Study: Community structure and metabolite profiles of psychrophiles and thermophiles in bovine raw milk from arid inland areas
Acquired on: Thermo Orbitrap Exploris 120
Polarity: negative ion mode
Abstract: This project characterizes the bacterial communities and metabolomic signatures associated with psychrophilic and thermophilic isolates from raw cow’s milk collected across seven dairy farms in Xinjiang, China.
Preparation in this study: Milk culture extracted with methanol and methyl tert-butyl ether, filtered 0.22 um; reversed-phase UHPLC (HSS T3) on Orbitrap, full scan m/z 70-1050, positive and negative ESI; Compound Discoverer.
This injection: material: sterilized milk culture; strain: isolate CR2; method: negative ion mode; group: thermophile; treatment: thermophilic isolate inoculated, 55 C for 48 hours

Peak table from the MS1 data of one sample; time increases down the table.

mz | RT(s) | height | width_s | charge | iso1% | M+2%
317.2130 | 355 | 1.2e5 | 4 | - | - | -
849.6503 | 355 | 4.3e4 | 5 | - | - | -
835.6228 | 355 | 3.5e4 | 3 | - | - | -
327.0585 | 355 | 3.3e4 | 5 | - | - | -
387.1151 | 355 | 3.0e4 | 3 | - | - | -
718.6138 | 355 | 2.9e4 | 2 | - | - | -
439.1255 | 355 | 1.3e5 | 2 | 1 | 31 | -
801.3070 | 355 | 6.4e4 | 3 | - | - | -
603.1415 | 355 | 4.7e4 | 6 | - | - | -
886.4728 | 355 | 4.2e4 | 6 | - | - | -
294.8318 | 355 | 3.5e4 | 6 | - | - | -
441.2126 | 355 | 3.0e4 | 11 | - | - | -
435.2526 | 355 | 1.5e5 | 4 | 1 | 33 | -
617.3595 | 355 | 1.1e5 | 2 | - | - | -
819.3179 | 355 | 8.7e4 | 2 | 1 | 55 | -
540.0772 | 355 | 6.6e4 | 29 | - | - | -
576.1134 | 355 | 5.1e4 | 5 | - | - | -
730.5784 | 355 | 3.3e4 | 11 | - | - | -
535.1779 | 355 | 3.2e4 | 2 | - | - | -
647.4672 | 355 | 4.3e4 | 8 | - | - | -
383.0717 | 355 | 3.5e4 | 4 | - | - | -
396.2186 | 355 | 3.5e4 | 4 | - | - | -
615.3996 | 355 | 2.5e4 | 3 | - | - | -
473.3283 | 356 | 7.5e4 | 3 | - | - | -
433.3179 | 356 | 5.7e4 | 6 | - | - | -
626.3873 | 356 | 4.2e4 | 3 | - | - | -
659.3606 | 356 | 3.7e4 | 5 | - | - | -
692.5419 | 356 | 3.1e4 | 6 | - | - | -
635.1528 | 356 | 3.1e4 | 4 | - | - | -
211.1344 | 356 | 3.1e4 | 2 | - | - | -
293.2129 | 356 | 2.5e5 | 3 | 1 | 23 | -
297.0478 | 356 | 8.0e4 | 4 | - | - | -
425.0538 | 356 | 8.0e4 | 3 | - | - | -
452.0730 | 356 | 6.4e4 | 3 | - | - | -
427.0510 | 356 | 5.9e4 | 2 | - | - | -
389.0773 | 356 | 8.3e4 | 3 | - | - | -
653.3036 | 356 | 5.4e4 | 2 | - | - | -
309.0776 | 356 | 4.8e4 | 3 | - | - | -
365.2373 | 357 | 2.8e5 | 2 | 1 | 20 | -
341.1802 | 357 | 8.2e4 | 3 | - | - | -
828.5776 | 357 | 4.9e4 | 4 | - | - | -
728.6423 | 357 | 3.1e4 | 5 | - | - | -
347.1901 | 357 | 2.9e4 | 1 | - | - | -
332.2451 | 357 | 2.9e5 | 3 | 1 | 24 | -
599.3221 | 357 | 2.3e5 | 3 | 1 | 32 | -
720.1256 | 357 | 9.6e4 | 3 | - | - | -
386.1648 | 357 | 8.9e4 | 2 | - | - | -
578.2337 | 357 | 6.1e4 | 11 | - | - | -
822.5773 | 357 | 5.1e4 | 11 | - | - | -
873.6828 | 357 | 4.9e4 | 8 | - | - | -
449.2703 | 357 | 4.1e4 | 12 | - | - | -
674.1120 | 357 | 3.3e4 | 2 | - | - | -
652.3854 | 357 | 3.0e4 | 5 | - | - | -
154.9477 | 357 | 2.8e4 | 3 | - | - | -
434.9355 | 357 | 1.5e5 | 2 | 2 | 35 | -
435.9341 | 357 | 1.3e5 | 3 | - | - | -
436.9327 | 357 | 1.1e5 | 2 | - | - | -
433.9370 | 357 | 9.9e4 | 2 | - | - | -
437.9306 | 357 | 5.9e4 | 2 | - | - | -
570.1348 | 357 | 4.8e4 | 2 | - | - | -
322.2161 | 357 | 4.0e4 | 2 | - | - | -
475.2002 | 357 | 3.6e4 | 2 | - | - | -
595.3189 | 357 | 3.3e4 | 3 | - | - | -
943.9686 | 357 | 3.2e4 | 2 | - | - | -
821.6341 | 357 | 2.8e4 | 3 | - | - | -
703.1354 | 357 | 2.9e5 | 3 | 1 | 24 | -
546.2431 | 357 | 2.5e5 | 15 | 1 | 36 | 32
423.2530 | 357 | 9.7e4 | 2 | - | - | -
533.2290 | 357 | 3.8e4 | 5 | - | - | -
583.2986 | 357 | 3.8e4 | 3 | - | - | -
580.0356 | 358 | 8.8e4 | 42 | - | - | -
803.0600 | 358 | 6.2e4 | 3 | - | - | -
409.2390 | 358 | 5.1e4 | 3 | - | - | -
615.3990 | 358 | 4.4e4 | 4 | - | - | -
693.1056 | 358 | 4.3e4 | 2 | - | - | -
739.3456 | 358 | 1.7e5 | 2 | 1 | 47 | -
543.1061 | 358 | 1.2e5 | 17 | - | - | -
343.2284 | 358 | 8.2e4 | 3 | - | - | -
136.8633 | 358 | 6.7e4 | 8 | - | - | -
442.1047 | 358 | 6.6e4 | 25 | - | - | -
440.1806 | 358 | 4.7e4 | 15 | - | - | -
421.2142 | 359 | 1.2e5 | 17 | - | - | -
460.2072 | 359 | 9.7e4 | 3 | - | - | -
238.9133 | 359 | 7.9e4 | 92 | - | - | -
817.3231 | 359 | 6.5e4 | 2 | - | - | -
854.5930 | 359 | 4.6e4 | 7 | - | - | -
713.4437 | 359 | 4.5e4 | 6 | - | - | -
562.3112 | 359 | 4.2e4 | 3 | - | - | -
161.9361 | 359 | 3.7e4 | 1 | - | - | -
272.2319 | 359 | 1.6e5 | 7 | - | - | -
171.8319 | 359 | 1.3e5 | 52 | - | - | -
392.1511 | 359 | 7.7e4 | 17 | - | - | -
551.1290 | 359 | 7.7e4 | 2 | - | - | -
484.2098 | 359 | 5.0e4 | 13 | - | - | -
137.0247 | 359 | 4.7e4 | 9 | - | - | -
577.1847 | 359 | 4.7e4 | 16 | - | - | -
602.0724 | 359 | 4.4e4 | 13 | - | - | -
875.5062 | 359 | 3.9e4 | 4 | - | - | -
325.1851 | 359 | 3.4e4 | 3 | - | - | -
173.8291 | 359 | 3.3e4 | 12 | - | - | -
